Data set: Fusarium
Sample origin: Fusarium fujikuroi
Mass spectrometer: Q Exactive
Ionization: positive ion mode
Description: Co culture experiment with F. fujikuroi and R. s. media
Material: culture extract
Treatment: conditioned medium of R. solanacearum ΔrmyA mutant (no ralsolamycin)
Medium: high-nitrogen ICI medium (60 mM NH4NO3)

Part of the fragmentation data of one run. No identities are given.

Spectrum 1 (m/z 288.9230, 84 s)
90.978 : 100, 222.941 : 14, 220.935 : 10, 101.061 : 5, 134.020 : 5, 139.074 : 5, 73.066 : 5, 151.073 : 4

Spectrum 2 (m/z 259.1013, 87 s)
259.101 : 100, 171.063 : 30, 183.048 : 21, 155.068 : 13, 168.024 : 7, 200.050 : 6, 197.092 : 3, 172.066 : 3, 184.051 : 2, 104.108 : 2, 120.081 : 1

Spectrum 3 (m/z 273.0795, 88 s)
273.079 : 100, 169.032 : 52, 151.073 : 32, 200.050 : 27, 183.048 : 19, 255.120 : 6, 197.027 : 5, 168.024 : 5, 170.035 : 5, 167.016 : 3, 187.058 : 3, 201.054 : 3, 117.055 : 3, 185.042 : 2, 214.030 : 2, 184.051 : 2, 73.066 : 2, 97.029 : 2

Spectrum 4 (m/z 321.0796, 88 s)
229.019 : 100, 321.080 : 44, 319.099 : 34, 246.979 : 19, 230.020 : 15, 183.048 : 13, 211.009 : 12, 199.008 : 12, 228.968 : 9, 228.023 : 8, 231.016 : 8, 117.055 : 6, 303.069 : 6, 123.056 : 5, 187.058 : 4, 209.033 : 4, 319.062 : 4

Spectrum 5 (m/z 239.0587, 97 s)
105.038 : 100, 180.985 : 28, 162.974 : 14, 178.966 : 12, 84.961 : 9, 174.077 : 5, 146.060 : 5, 181.053 : 5, 123.048 : 4, 176.970 : 4, 106.041 : 4

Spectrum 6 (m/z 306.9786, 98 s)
202.986 : 100, 176.970 : 68, 203.987 : 14, 158.977 : 13, 305.085 : 11, 206.963 : 10, 142.982 : 9, 201.989 : 9, 204.982 : 8, 61.012 : 7, 175.974 : 6, 149.012 : 6, 116.967 : 6, 177.970 : 6, 209.016 : 5, 174.974 : 5, 234.994 : 5, 246.975 : 4
